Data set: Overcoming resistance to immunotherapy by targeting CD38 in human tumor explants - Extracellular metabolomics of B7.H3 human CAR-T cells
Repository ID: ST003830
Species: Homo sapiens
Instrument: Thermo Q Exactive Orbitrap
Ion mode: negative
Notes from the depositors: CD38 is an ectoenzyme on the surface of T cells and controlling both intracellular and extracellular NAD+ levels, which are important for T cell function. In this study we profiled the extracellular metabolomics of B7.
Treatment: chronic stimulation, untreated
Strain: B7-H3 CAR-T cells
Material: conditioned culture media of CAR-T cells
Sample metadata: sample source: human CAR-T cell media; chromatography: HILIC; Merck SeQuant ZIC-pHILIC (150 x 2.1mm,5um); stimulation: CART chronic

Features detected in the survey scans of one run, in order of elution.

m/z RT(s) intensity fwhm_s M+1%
256.028 361 4.1e5 37 -
352.088 361 2.9e5 17 -
192.070 361 2.6e5 15 -
266.998 361 2.4e5 14 -
145.014 363 2.4e6 32 -
187.032 363 2.4e6 33 -
262.097 363 2.0e6 13 -
306.054 363 1.9e6 21 -
116.071 363 1.9e6 15 -
131.084 363 1.8e6 18 -
348.952 363 1.7e6 14 -
198.040 363 7.8e5 21 -
219.077 363 6.8e5 36 -
359.078 363 6.1e5 16 -
289.985 363 5.6e5 16 -
176.092 363 5.4e5 9 -
226.996 363 5.1e5 11 -
236.008 363 4.2e5 23 -
347.956 363 3.8e5 10 -
188.092 363 3.8e5 18 -
243.050 363 3.8e5 38 -
366.071 363 3.7e5 14 -
299.057 363 3.3e5 22 -
347.027 363 2.7e5 9 -
375.074 363 2.6e5 18 -
372.970 363 2.4e5 42 -
261.061 364 6.4e5 41 -
229.082 364 6.0e5 19 -
214.052 364 3.4e5 25 -
142.087 364 2.6e5 22 -
254.015 364 2.5e5 13 -
89.015 365 6.1e5 17 -
187.109 365 5.2e5 7 -
141.019 365 3.5e5 22 -
206.067 365 2.8e5 31 -
114.019 365 2.4e5 11 -
222.011 366 7.8e5 18 -
89.046 366 7.3e5 6 -
307.067 366 4.5e5 37 -
275.057 367 1.0e6 23 -
187.069 367 5.4e5 33 -
190.049 367 5.1e5 44 -
151.061 367 4.8e5 37 -
274.061 367 3.1e5 17 -
337.040 368 6.6e5 23 -
130.127 368 4.2e5 16 -
186.973 369 6.2e5 13 -
130.048 369 5.5e5 9 -
128.029 369 3.9e5 31 -
218.066 369 3.2e5 24 -
95.980 369 3.1e5 21 -
293.033 371 1.1e6 9 -
302.000 371 9.2e5 28 -
376.966 371 5.2e5 19 -
129.055 371 5.1e5 21 -
239.139 371 3.3e5 41 -
89.022 372 2.4e6 11 -
89.019 372 5.0e5 21 -
169.014 372 2.8e5 21 -
225.064 373 1.5e6 18 21
89.033 373 7.9e5 16 -
187.055 373 6.1e5 40 -
142.998 374 2.0e6 24 -
385.025 374 6.1e5 16 -
429.154 374 4.2e5 17 -
133.031 375 6.3e5 69 -
122.024 375 3.5e5 5 -
303.054 375 3.5e5 29 -
306.082 375 2.9e5 8 -
149.994 375 2.8e5 41 -
288.040 376 4.4e5 32 -
309.025 376 3.4e5 31 -
112.988 376 2.9e5 20 -
925.720 376 2.8e5 53 -
321.044 376 2.5e5 8 -
192.997 378 2.4e6 53 -
116.050 378 1.2e6 16 15
299.068 378 6.1e5 22 -
243.031 378 6.1e5 30 -
99.008 378 4.7e5 39 -
187.058 378 4.1e5 33 -
407.172 378 3.2e5 8 -
302.051 379 2.3e6 22 -
188.048 379 1.4e6 28 -
201.037 379 7.9e5 9 -
111.008 379 6.6e5 23 -
187.027 379 6.2e5 21 -
100.040 379 4.2e5 23 -
177.040 379 3.7e5 29 -
277.056 379 3.2e5 23 -
204.079 379 2.8e5 18 -
192.001 380 7.6e5 49 -
322.040 380 7.5e5 20 -
285.085 380 3.5e5 22 -
122.024 380 2.9e5 9 -
342.049 380 2.8e5 14 -
354.107 381 1.4e6 16 -
261.042 381 7.7e5 41 -
319.077 381 5.0e5 13 -
257.077 381 4.3e5 23 -
142.066 381 4.0e5 17 -
374.115 381 2.4e5 8 -
293.033 382 2.7e6 6 -
289.037 382 1.9e6 28 -
114.024 382 1.5e6 54 -
321.065 382 5.3e5 17 -
232.924 382 4.7e5 11 -
376.966 382 4.2e5 6 -
76.970 382 3.7e5 7 -
172.018 382 3.0e5 31 -
298.989 383 2.0e6 8 -
166.054 383 8.7e5 6 -
233.030 383 3.5e5 42 -
190.009 383 2.7e5 21 -
128.030 384 9.3e5 21 -
187.011 384 5.4e5 16 -
505.131 384 2.7e5 18 -
323.041 387 8.3e5 15 -
166.054 388 8.1e5 8 -
89.001 388 6.4e5 7 -
240.049 388 3.4e5 31 -
163.024 388 3.3e5 9 -
349.125 388 3.2e5 14 -
89.027 389 2.6e6 17 -
89.015 389 6.3e5 16 -
158.061 389 2.6e5 31 -
297.045 389 2.5e5 11 -
295.033 389 2.4e5 17 -
121.050 390 2.5e6 14 -
187.034 390 2.2e6 8 -
155.001 390 1.2e6 31 -
187.109 390 6.0e5 14 -
280.062 390 4.0e5 20 -
171.027 390 3.1e5 41 -
128.040 391 1.1e6 30 -
371.120 391 3.4e5 13 -
128.074 391 3.0e5 35 -
187.034 392 1.8e6 10 -
128.030 392 8.5e5 15 -
147.047 392 5.6e5 16 -
301.041 392 2.9e5 24 -
303.001 392 2.6e5 15 -
89.021 394 2.1e6 7 -
225.024 394 1.0e6 14 -
103.040 394 8.4e5 24 -
186.975 394 5.2e5 13 -
251.094 394 3.2e5 13 -
127.997 394 3.1e5 9 -
232.020 395 3.8e5 29 -
283.068 395 3.4e5 30 -
89.046 396 5.6e5 7 -
430.084 396 2.7e5 17 -
89.034 398 3.2e5 17 -
293.033 399 7.7e5 6 -
202.119 401 5.0e5 17 -
234.994 405 2.4e5 29 -
128.030 406 6.3e5 17 -
153.030 409 3.4e5 16 -
328.039 409 2.4e5 13 -
277.073 410 3.9e5 13 -
306.057 410 3.7e5 15 -
111.008 411 1.6e6 24 -
270.101 414 4.2e5 63 -
146.082 416 8.2e5 16 8
194.905 417 8.7e5 12 -
240.901 417 5.3e5 13 -
116.071 418 1.3e6 5 -
198.954 418 2.4e5 32 -
209.949 419 1.4e6 14 14
243.899 419 4.7e5 13 -
257.986 421 2.7e6 21 7
339.927 421 4.6e5 22 -
357.937 421 3.7e5 22 21
231.943 421 2.9e5 15 -
275.995 421 2.5e5 15 -
254.015 424 1.6e6 38 -
99.006 424 5.6e5 41 -
236.004 424 3.6e5 32 -
382.968 424 2.6e5 16 -
141.017 425 1.4e6 34 7
201.025 425 1.1e6 21 11
217.082 425 3.8e5 7 -
155.001 426 1.4e6 35 -
341.120 426 6.7e5 5 -
297.990 426 4.1e5 19 -
449.014 426 2.5e5 5 -
364.037 427 9.0e5 8 -
307.066 427 5.9e5 10 -
278.124 428 2.6e6 9 15
430.084 428 2.0e6 5 -
320.062 428 1.7e6 6 25
302.051 428 1.2e6 5 -
237.091 428 1.1e6 9 -
188.092 428 7.1e5 9 -
365.135 428 5.3e5 10 -
302.000 428 4.5e5 10 -
270.046 428 3.7e5 7 -
327.996 428 3.3e5 5 -
228.986 428 3.1e5 10 -
283.085 428 2.7e5 7 -
